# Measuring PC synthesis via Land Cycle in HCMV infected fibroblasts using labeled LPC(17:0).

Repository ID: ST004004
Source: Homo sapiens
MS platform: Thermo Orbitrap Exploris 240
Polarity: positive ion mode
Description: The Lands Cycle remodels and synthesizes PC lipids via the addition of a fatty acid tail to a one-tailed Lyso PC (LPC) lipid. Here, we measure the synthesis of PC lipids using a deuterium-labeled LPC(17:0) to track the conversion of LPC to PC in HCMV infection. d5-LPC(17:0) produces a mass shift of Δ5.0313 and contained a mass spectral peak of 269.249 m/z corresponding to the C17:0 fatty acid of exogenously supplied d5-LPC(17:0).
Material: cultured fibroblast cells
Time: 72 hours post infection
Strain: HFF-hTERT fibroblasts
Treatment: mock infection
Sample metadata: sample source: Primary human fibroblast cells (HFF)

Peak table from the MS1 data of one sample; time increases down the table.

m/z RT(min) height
1074.2326 1.54 8.7e4
946.4070 1.54 8.6e4
1271.3798 1.54 8.5e4
1076.2302 1.54 7.9e4
1277.3702 1.54 7.7e4
1062.8423 1.54 7.5e4
720.4895 1.54 7.0e4
949.8837 1.54 6.8e4
785.4385 1.54 6.6e4
1263.4657 1.54 6.4e4
809.4251 1.54 6.1e4
1270.4188 1.54 6.0e4
1030.3877 1.54 5.2e4
906.3476 1.54 5.2e4
1479.9400 1.54 4.5e4
900.3566 1.55 2.5e5
430.6966 1.55 2.5e5
1298.1526 1.55 2.3e5
1303.1088 1.55 2.1e5
1296.1557 1.55 2.1e5
666.5252 1.55 2.1e5
954.3213 1.55 2.0e5
1288.2423 1.55 1.9e5
492.6493 1.55 1.8e5
1297.1935 1.55 1.6e5
1291.2009 1.55 1.6e5
726.4809 1.55 1.1e5
836.4072 1.55 1.0e5
904.3504 1.55 9.3e4
952.3240 1.55 9.0e4
776.4517 1.55 9.0e4
944.9283 1.55 8.8e4
486.6581 1.55 7.8e4
1072.2359 1.55 7.6e4
1364.0255 1.55 7.4e4
768.6119 1.55 7.3e4
1294.2332 1.55 7.0e4
1057.8873 1.55 6.6e4
778.9663 1.55 6.3e4
950.4021 1.55 5.6e4
1129.2320 1.55 5.2e4
1029.9075 1.55 4.1e4
335.1060 1.56 4.5e5
956.3183 1.56 3.2e5
724.4837 1.56 1.9e5
546.6139 1.56 1.7e5
766.6151 1.56 1.6e5
1284.2473 1.56 1.0e5
1134.1883 1.56 9.0e4
1292.1651 1.56 7.7e4
1483.9367 1.56 6.4e4
814.4174 1.56 6.3e4
602.5754 1.56 6.1e4
776.4898 1.56 6.0e4
755.4600 1.56 5.1e4
1655.8153 1.56 4.1e4
788.4335 1.57 1.3e5
810.4229 1.57 6.8e4
1060.8439 1.57 6.1e4
771.4961 1.57 6.0e4
1485.9338 1.57 5.9e4
612.5606 1.57 4.8e4
1318.0496 1.57 4.8e4
774.0110 1.57 4.6e4
1487.9309 1.57 4.5e4
1012.2805 1.58 9.9e4
1279.2931 1.58 9.6e4
1366.0233 1.58 9.0e4
1316.0525 1.58 8.5e4
754.4617 1.58 6.4e4
766.5399 1.58 4.8e4
1279.3664 1.58 4.7e4
1138.1821 1.58 4.2e4
353.2224 1.58 4.2e4
374.7351 1.59 1.4e5
336.1095 1.59 9.4e4
544.6166 1.59 8.9e4
894.3657 1.59 8.9e4
1268.4215 1.59 7.4e4
1269.3818 1.59 5.5e4
367.2204 1.59 4.7e4
1032.8646 1.59 4.0e4
608.5666 1.60 2.4e5
662.5317 1.60 1.5e5
552.6048 1.60 9.8e4
723.4852 1.60 9.7e4
1274.3386 1.60 8.3e4
460.0787 1.60 5.5e4
506.0298 1.60 5.3e4
839.4022 1.60 4.8e4
1272.4169 1.60 4.0e4
790.4302 1.61 8.9e4
313.2122 1.61 8.3e4
381.2361 1.61 7.8e4
355.2591 1.61 7.7e4
1370.0175 1.61 5.3e4
232.0919 1.61 4.0e4
1252.1032 1.61 3.9e4
400.0215 1.61 3.9e4
341.2435 1.62 3.2e5
550.6080 1.62 1.6e5
356.2796 1.62 1.4e5
376.7322 1.62 8.5e4
752.4646 1.62 6.6e4
1130.1940 1.62 6.4e4
1078.2278 1.62 5.1e4
576.9106 1.62 4.6e4
761.5847 1.62 4.1e4
327.2278 1.63 2.4e5
367.1322 1.63 1.6e5
428.9458 1.63 7.7e4
612.0383 1.63 6.8e4
1282.2521 1.63 5.9e4
290.9111 1.63 5.3e4
594.0281 1.63 4.7e4
793.4613 1.63 4.1e4
414.0370 1.64 7.8e4
794.4225 1.64 5.3e4
616.5982 1.64 4.3e4
359.0261 1.65 7.6e4
626.0542 1.65 7.3e4
1297.1198 1.65 6.2e4
670.5192 1.65 5.8e4
732.0633 1.65 4.6e4
520.0455 1.67 1.1e5
494.6463 1.67 9.1e4
796.4196 1.67 6.1e4
700.0367 1.67 6.0e4
239.0890 1.67 5.6e4
359.2048 1.67 5.1e4
486.0083 1.67 4.8e4
1306.1393 1.67 4.8e4
466.9978 1.67 4.7e4
211.0941 1.67 4.2e4
211.1134 1.68 8.4e4
321.0300 1.68 7.7e4
798.4165 1.68 5.9e4
1481.9392 1.68 5.7e4
257.0995 1.68 5.5e4
281.0481 1.69 1.6e5
387.0571 1.69 1.5e5
534.0611 1.69 1.3e5
243.0159 1.69 8.1e4
273.1672 1.69 6.9e4
686.0211 1.69 5.9e4
1068.2168 1.69 5.3e4
297.2172 1.69 4.8e4
479.0498 1.69 4.7e4
432.0982 1.69 4.4e4
792.4715 1.69 4.4e4
226.1049 1.69 3.9e4
470.9928 1.70 1.1e5
442.9614 1.70 1.0e5
319.9419 1.70 7.7e4
241.1047 1.70 7.6e4
369.2748 1.70 6.3e4
397.9196 1.70 4.7e4
216.9227 1.70 4.6e4
309.1265 1.71 1.5e5
224.1257 1.71 1.2e5
395.2518 1.71 1.1e5
267.0326 1.71 1.0e5
484.9176 1.71 9.8e4
470.9020 1.71 8.9e4
246.0502 1.71 8.5e4
252.1571 1.71 7.4e4
276.9861 1.72 4.0e5
378.9999 1.72 2.1e5
304.9267 1.72 1.9e5
442.0683 1.72 1.4e5
397.0105 1.72 1.0e5
428.0526 1.72 8.4e4
516.9437 1.72 8.2e4
373.0414 1.72 8.0e4
382.9949 1.72 7.6e4
474.0945 1.72 7.4e4
367.2690 1.72 7.2e4
271.0471 1.72 5.6e4
558.9908 1.72 5.1e4
292.0012 1.73 8.4e4
382.9042 1.73 6.7e4
536.2430 1.73 4.9e4
795.4577 1.73 4.7e4
658.5107 1.73 4.3e4
907.2604 1.73 4.2e4
483.2716 1.73 4.0e4
350.9686 1.74 3.7e5
431.0950 1.74 1.3e5
596.2001 1.74 1.2e5
488.1102 1.74 9.5e4
207.1015 1.74 6.2e4
792.0296 1.74 5.8e4
800.4136 1.74 5.5e4
227.0401 1.75 1.7e5
238.1413 1.75 1.6e5
266.1726 1.75 1.4e5
594.1188 1.75 8.1e4
229.0003 1.75 7.5e4
259.0663 1.75 6.3e4
247.0476 1.75 6.2e4
